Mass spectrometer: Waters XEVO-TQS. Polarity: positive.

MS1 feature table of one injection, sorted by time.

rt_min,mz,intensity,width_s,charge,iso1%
16.06,83.284,1.3e7,24,-,-
16.06,145.021,1.3e7,52,-,-
16.06,181.780,1.3e7,33,-,-
16.06,394.178,1.2e7,13,-,-
16.06,158.918,1.2e7,11,-,-
16.06,80.722,1.0e7,6,-,-
16.07,71.244,1.5e7,106,-,-
16.07,214.823,1.3e7,20,-,-
16.07,496.173,1.3e7,38,-,-
16.07,80.850,1.2e7,11,-,-
16.09,88.728,1.5e7,66,-,-
16.09,498.541,1.3e7,6,-,-
16.09,295.827,1.2e7,25,-,-
16.09,542.719,1.1e7,12,-,-
16.11,159.174,1.2e7,14,-,-
16.12,279.434,1.5e7,77,-,-
16.12,81.042,1.3e7,13,-,-
16.12,146.750,1.2e7,8,-,-
16.12,147.070,1.2e7,12,-,-
16.12,215.271,1.0e7,10,-,-
16.12,199.326,1.0e7,13,-,-
16.14,149.440,1.2e7,51,-,-
16.14,215.207,1.2e7,13,-,-
16.14,676.270,1.1e7,13,-,-
16.14,496.108,1.1e7,8,-,-
16.14,496.557,1.0e7,13,-,-
16.16,148.479,2.2e7,108,-,-
16.16,147.134,1.1e7,7,-,-
16.16,159.238,1.1e7,7,-,-
16.17,496.301,1.3e7,30,-,-
16.17,676.078,1.3e7,77,-,-
16.17,427.024,1.1e7,7,-,-
16.17,527.993,1.1e7,18,-,-
16.17,147.198,1.1e7,5,-,-
16.17,269.061,9.7e6,7,-,-
16.19,747.846,1.5e7,22,-,-
16.19,284.941,1.4e7,87,-,-
16.19,95.260,1.3e7,56,-,-
16.19,171.021,1.3e7,7,-,-
16.19,56.833,1.2e7,6,-,-
16.19,179.026,1.2e7,4,-,-
16.19,324.449,1.2e7,19,-,-
16.19,177.361,1.1e7,9,-,-
16.21,366.325,1.9e7,34,-,-
16.21,56.961,1.5e7,57,-,-
16.21,57.090,1.4e7,36,-,-
16.21,57.154,1.3e7,10,-,-
16.21,528.121,1.2e7,22,-,-
16.21,204.577,1.2e7,18,-,-
16.21,179.154,1.1e7,32,-,-
16.21,88.664,1.0e7,8,-,-
16.22,528.057,1.2e7,6,-,-
16.22,179.090,1.1e7,11,-,-
16.22,586.383,1.1e7,9,-,-
16.22,631.199,1.1e7,8,-,-
16.22,445.592,9.9e6,12,-,-
16.24,89.304,1.3e7,10,-,-
16.24,82.708,1.3e7,20,-,-
16.24,162.760,1.2e7,24,-,-
16.24,109.030,1.2e7,8,-,-
16.24,56.897,1.2e7,10,-,-
16.26,445.336,1.5e7,97,-,-
16.26,147.006,1.2e7,30,-,-
16.26,159.110,1.2e7,6,-,-
16.26,158.597,1.2e7,9,-,-
16.27,144.893,1.4e7,35,-,-
16.27,144.765,1.3e7,19,-,-
16.27,427.280,1.3e7,15,-,-
16.27,278.602,1.2e7,26,-,-
16.27,145.149,1.1e7,8,-,-
16.29,80.978,1.4e7,16,-,-
16.29,528.185,1.3e7,48,-,-
16.29,81.235,1.3e7,17,-,-
16.29,194.907,1.1e7,12,-,-
16.29,170.957,1.1e7,7,-,-
16.29,441.686,1.1e7,13,-,-
16.31,673.837,1.3e7,28,-,-
16.31,371.191,1.1e7,12,-,-
16.31,498.541,1.1e7,12,-,-
16.31,229.103,1.1e7,9,-,-
16.32,100.448,2.0e7,344,-,-
16.32,704.504,1.2e7,53,-,-
16.32,215.143,1.2e7,30,-,-
16.32,111.079,1.1e7,9,-,-
16.32,83.284,1.1e7,7,-,-
16.34,163.208,1.4e7,62,-,-
16.34,324.129,1.3e7,25,-,-
16.34,512.435,1.0e7,6,-,-
16.36,528.377,1.5e7,77,-,-
16.36,445.400,1.5e7,102,-,-
16.36,445.208,1.4e7,80,-,-
16.36,496.236,1.3e7,24,-,-
16.36,445.464,1.3e7,52,-,-
16.36,144.701,1.1e7,9,-,-
16.36,182.484,1.1e7,11,-,-
16.37,704.568,1.3e7,23,-,-
16.37,123.183,1.2e7,8,-,-
16.37,195.228,1.2e7,30,-,-
16.37,146.750,1.1e7,11,-,-
16.37,498.093,1.1e7,26,-,-
16.39,88.984,1.8e7,410,-,-
16.39,284.621,1.7e7,348,-,-
16.39,94.940,1.5e7,128,-,-
16.39,97.246,1.3e7,31,-,-
16.39,285.261,1.3e7,41,-,-
16.39,324.001,1.2e7,8,-,-
16.39,676.142,1.1e7,15,-,-
16.41,162.824,1.6e7,86,-,-
16.41,366.453,1.3e7,36,-,-
16.41,276.745,1.2e7,23,-,-
16.41,176.849,1.2e7,20,-,-
16.41,215.079,1.2e7,11,-,-
16.41,214.951,1.2e7,28,-,-
16.41,371.063,1.1e7,16,-,-
16.42,162.888,1.5e7,29,-,-
16.42,704.439,1.3e7,50,-,-
16.42,631.199,1.3e7,32,-,-
16.42,631.327,1.2e7,28,-,-
16.42,147.134,1.1e7,20,-,-
16.42,586.447,1.1e7,11,-,-
16.42,750.663,1.1e7,7,-,-
16.44,176.913,1.4e7,63,-,-
16.44,704.247,1.3e7,69,-,-
16.44,177.297,1.3e7,27,-,-
16.44,80.722,1.3e7,28,-,-
16.44,176.785,1.1e7,8,-,-
16.44,495.980,1.0e7,9,-,-
16.46,750.471,1.4e7,64,-,-
16.46,324.257,1.4e7,57,-,-
16.46,385.278,1.4e7,29,-,-
16.46,285.069,1.4e7,70,-,-
16.46,96.861,1.3e7,15,-,-
16.46,385.149,1.2e7,16,-,-
16.46,323.937,1.1e7,9,-,-
16.48,384.957,1.5e7,14,-,-
16.48,385.342,1.3e7,28,-,-
16.48,631.391,1.3e7,31,-,-
16.48,177.361,1.0e7,13,-,-
16.49,120.813,1.2e7,14,-,-
16.49,144.765,1.1e7,14,-,-
16.51,423.054,1.2e7,7,-,-
16.51,159.046,1.1e7,18,-,-
16.51,399.172,1.0e7,8,-,-
16.53,385.085,1.4e7,18,-,-
16.53,427.472,1.3e7,5,-,-
16.53,385.213,1.3e7,31,-,-
16.53,384.893,1.2e7,17,-,-
16.53,445.592,1.2e7,14,-,-
16.53,147.198,1.2e7,13,-,-
16.53,240.629,1.1e7,10,-,-
16.53,541.950,1.1e7,13,-,-
16.53,215.207,1.1e7,16,-,-
16.53,146.878,1.1e7,13,-,-
16.53,146.686,1.1e7,7,-,-
16.53,371.383,1.1e7,13,-,-
16.54,385.406,1.5e7,24,-,-
16.54,285.133,1.4e7,88,-,-
16.54,498.285,1.3e7,6,-,-
16.54,393.409,1.2e7,33,-,-
16.54,498.541,1.2e7,8,-,-
16.54,496.429,1.1e7,9,-,-
16.54,496.301,1.1e7,8,-,-
16.54,363.251,1.1e7,9,-,-
16.56,276.873,1.4e7,60,-,-
16.56,80.850,1.2e7,25,-,-
16.56,185.046,1.1e7,10,-,-
16.56,146.942,1.0e7,5,-,-
16.58,284.877,1.3e7,38,-,-
16.58,57.090,1.3e7,12,-,-
16.58,385.021,1.2e7,18,-,-
16.58,195.035,1.2e7,26,-,-
16.58,147.070,1.2e7,21,-,-
16.58,467.425,1.1e7,8,-,-
16.59,121.070,1.3e7,11,-,-
16.59,120.877,1.3e7,23,-,-
16.59,176.849,1.2e7,9,-,-
16.59,121.198,1.2e7,26,-,-
16.59,704.183,1.1e7,14,-,-
16.59,94.684,1.1e7,12,-,-
16.61,215.271,1.2e7,26,-,-
16.61,215.015,1.2e7,33,-,-
16.61,57.218,1.1e7,11,-,-
16.61,95.324,1.1e7,5,-,-
16.61,146.814,1.1e7,6,-,-
16.61,586.319,1.0e7,29,-,-
16.64,122.991,1.5e7,7,-,-
16.64,498.413,1.4e7,64,-,-
16.64,673.837,1.2e7,27,-,-
16.64,385.470,1.2e7,20,-,-
16.64,181.780,1.1e7,11,-,-
16.66,324.321,1.3e7,54,-,-
16.68,89.240,1.6e7,82,-,-
16.68,445.080,1.2e7,54,-,-
16.68,324.001,1.2e7,26,-,-
16.68,324.129,1.2e7,29,-,-
16.68,445.016,1.2e7,24,-,-
16.68,676.142,1.2e7,16,-,-
16.69,120.941,1.3e7,56,-,-
16.69,144.829,1.3e7,73,-,-
16.69,371.127,1.1e7,7,-,-
16.69,109.158,1.0e7,10,-,-
16.69,109.094,1.0e7,20,-,-
16.71,203.360,1.3e7,12,-,-
16.71,284.749,1.3e7,51,-,-
16.71,445.528,1.2e7,26,-,-
16.71,498.093,1.1e7,19,-,-
16.71,171.149,9.6e6,10,-,-
16.73,163.144,1.5e7,98,-,-
16.73,57.154,1.4e7,53,-,-
16.73,177.169,1.3e7,74,-,-
16.73,427.344,1.2e7,34,-,-
16.73,229.167,1.2e7,24,-,-
16.73,162.696,1.2e7,15,-,-
16.73,229.103,1.1e7,10,-,-
16.76,88.664,1.4e7,31,-,-
16.76,704.312,1.4e7,41,-,-
16.76,82.836,1.3e7,20,-,-
16.76,295.827,1.2e7,16,-,-
16.76,82.772,1.2e7,22,-,-
16.76,240.629,1.2e7,10,-,-
16.76,496.108,1.1e7,15,-,-
16.76,109.222,1.1e7,4,-,-
16.76,94.684,1.1e7,6,-,-
16.78,162.952,1.4e7,77,-,-
16.78,145.021,1.4e7,67,-,-
16.78,57.090,1.3e7,10,-,-
16.78,278.602,1.3e7,13,-,-
16.78,427.152,1.0e7,5,-,-
16.79,324.193,1.5e7,75,-,-
16.79,324.449,1.2e7,22,-,-
16.79,324.513,1.2e7,16,-,-
16.81,70.603,1.4e7,43,-,-
16.81,178.962,1.3e7,8,-,-
16.81,750.599,1.2e7,31,-,-
16.81,407.111,1.2e7,28,-,-
16.81,407.367,1.2e7,28,-,-
16.81,277.449,1.1e7,12,-,-
16.81,413.322,1.0e7,8,-,-
16.81,146.942,1.0e7,8,-,-
16.83,177.233,1.3e7,57,-,-
16.83,146.878,1.3e7,17,-,-
16.83,96.669,1.2e7,19,-,-
16.83,441.686,1.1e7,10,-,-
16.83,56.897,1.1e7,6,-,-
16.84,83.220,1.4e7,32,-,-
16.84,57.025,1.4e7,26,-,-
16.84,406.983,1.3e7,29,-,-
16.84,185.110,1.0e7,9,-,-
16.86,407.431,1.2e7,25,-,-
16.86,137.080,1.2e7,7,-,-
16.86,427.408,1.2e7,23,-,-
16.88,371.255,1.4e7,26,-,-
16.88,371.383,1.3e7,8,-,-
16.88,177.297,1.2e7,12,-,-
16.88,276.809,1.1e7,8,-,-
16.88,399.172,1.1e7,8,-,-
16.89,215.207,1.2e7,14,-,-
16.89,371.191,1.2e7,7,-,-
16.91,162.760,1.5e7,48,-,-
16.91,285.005,1.4e7,56,-,-
16.91,70.603,1.2e7,4,-,-
16.91,176.849,1.2e7,28,-,-
16.91,195.099,1.0e7,8,-,-
16.93,353.199,1.4e7,29,-,-
16.93,393.473,1.4e7,8,-,-
16.93,94.876,1.4e7,40,-,-
16.93,285.389,1.2e7,8,-,-
16.93,83.284,1.1e7,7,-,-
16.93,498.029,1.1e7,9,-,-
16.94,423.374,1.2e7,6,-,-
16.94,427.280,1.2e7,28,-,-
16.96,84.629,1.5e7,113,-,-
16.96,163.272,1.3e7,44,-,-
16.96,393.089,1.2e7,29,-,-
16.96,214.951,1.2e7,10,-,-
16.96,109.094,1.2e7,10,-,-
16.96,145.149,1.2e7,25,-,-
16.98,407.047,1.5e7,30,-,-
16.98,407.239,1.4e7,34,-,-
16.99,370.935,1.2e7,11,-,-
16.99,353.071,1.2e7,9,-,-
16.99,498.541,1.2e7,20,-,-
16.99,240.629,1.2e7,34,-,-
16.99,109.158,1.1e7,7,-,-
17.01,85.141,2.0e7,398,-,-
17.01,542.590,1.3e7,24,-,-
17.01,542.655,1.2e7,12,-,-
17.01,704.312,1.1e7,11,-,-
17.03,71.308,1.3e7,12,-,-
17.03,498.221,1.3e7,67,-,-
17.03,704.375,1.2e7,20,-,-
17.03,352.943,1.1e7,12,-,-
17.03,94.684,1.0e7,10,-,-
17.04,84.757,1.9e7,328,-,-
17.04,68.810,1.7e7,315,-,-
17.04,163.080,1.5e7,92,-,-
17.04,498.349,1.3e7,25,-,-
17.04,527.993,1.3e7,40,-,-
17.04,498.157,1.3e7,47,-,-
17.04,407.495,1.3e7,10,-,-
17.04,133.365,1.2e7,23,-,-
17.04,498.093,1.2e7,14,-,-
17.04,285.325,1.2e7,5,-,-
17.04,214.887,1.2e7,27,-,-
17.06,69.130,1.7e7,340,-,-
17.06,84.693,1.7e7,288,-,-
17.06,80.786,1.5e7,64,-,-
17.06,162.696,1.3e7,11,-,-
17.06,84.565,1.2e7,28,-,-
17.06,295.827,1.2e7,8,-,-
17.08,85.205,1.8e7,367,-,-
17.08,85.269,1.7e7,290,-,-
17.08,704.504,1.1e7,15,-,-
17.09,163.336,1.3e7,11,-,-
17.09,179.090,1.1e7,8,-,-
17.11,147.070,1.2e7,30,-,-
17.11,185.238,1.2e7,13,-,-
17.11,215.015,1.2e7,5,-,-
17.11,158.533,1.2e7,9,-,-
17.13,528.441,1.6e7,158,-,-
17.13,279.434,1.4e7,41,-,-
17.13,399.300,1.2e7,21,-,-
17.13,407.175,1.2e7,27,-,-
17.13,284.685,1.2e7,23,-,-
17.14,137.208,1.3e7,13,-,-
17.14,498.285,1.3e7,40,-,-
17.14,393.473,1.1e7,10,-,-
17.16,324.129,1.4e7,15,-,-
17.16,144.701,1.2e7,19,-,-
17.16,498.605,1.1e7,23,-,-
17.18,407.303,1.5e7,34,-,-
17.18,137.272,1.3e7,9,-,-
17.18,82.708,1.1e7,12,-,-
17.19,97.182,1.7e7,279,-,-
17.19,353.391,1.3e7,24,-,-
17.19,445.208,1.2e7,12,-,-
17.19,146.878,1.2e7,10,-,-
17.19,407.239,1.0e7,5,-,-
17.21,84.821,1.8e7,294,-,-
17.21,528.505,1.7e7,117,-,-
17.21,528.057,1.5e7,65,-,-
17.21,528.569,1.5e7,45,-,-
17.21,136.760,1.3e7,21,-,-
17.21,496.301,1.3e7,30,-,-
17.21,94.748,1.2e7,54,-,-
17.21,324.385,1.2e7,14,-,-
17.21,399.044,1.0e7,9,-,-
17.23,84.885,2.0e7,347,-,-
17.23,97.310,1.5e7,53,-,-
17.23,163.016,1.4e7,32,-,-
17.23,137.080,1.3e7,26,-,-
17.23,496.236,1.3e7,12,-,-
17.23,57.025,1.2e7,6,-,-
17.23,136.824,1.2e7,17,-,-
17.23,496.044,1.1e7,8,-,-
17.23,542.078,1.1e7,9,-,-
17.24,85.077,2.1e7,449,-,-
17.24,498.477,1.4e7,77,-,-
17.24,137.144,1.4e7,21,-,-
17.24,85.333,1.3e7,67,-,-
17.24,146.814,1.3e7,19,-,-
17.26,85.013,2.1e7,467,-,-
17.28,69.194,1.7e7,271,-,-
17.28,528.633,1.4e7,33,-,-
17.28,177.105,1.4e7,74,-,-
17.28,56.961,1.2e7,13,-,-
17.28,527.929,1.1e7,18,-,-
17.28,214.759,1.1e7,11,-,-
17.29,528.313,1.9e7,73,-,-
17.29,68.874,1.9e7,409,-,-
17.29,69.002,1.8e7,338,-,-
17.29,427.024,1.5e7,67,-,-
17.29,69.258,1.5e7,93,-,-
17.29,68.618,1.4e7,79,-,-
17.29,144.829,1.4e7,35,-,-
17.29,144.765,1.3e7,23,-,-
17.29,121.262,1.3e7,20,-,-
17.29,278.602,1.2e7,10,-,-
17.29,423.118,1.1e7,15,-,-
17.31,239.733,1.8e7,100,-,-
17.31,528.377,1.7e7,85,-,-
17.31,96.797,1.5e7,95,-,-
17.31,163.336,1.4e7,9,-,-
17.31,147.006,1.2e7,14,-,-
17.31,146.942,1.2e7,19,-,-
17.31,445.336,1.2e7,10,-,-
17.33,68.938,1.8e7,275,-,-
17.33,68.746,1.7e7,93,-,-
17.33,96.733,1.6e7,58,-,-
17.33,68.682,1.5e7,52,-,-
17.33,163.208,1.4e7,35,-,-
17.33,109.094,1.3e7,15,-,-
17.33,69.322,1.1e7,8,-,-
17.33,215.207,1.1e7,11,-,-
17.34,96.989,1.7e7,393,-,-
17.34,118.060,1.6e7,66,-,-
17.34,117.995,1.5e7,58,-,-
17.34,427.088,1.3e7,17,-,-
17.36,97.053,1.9e7,290,-,-
17.36,118.252,1.7e7,51,-,-
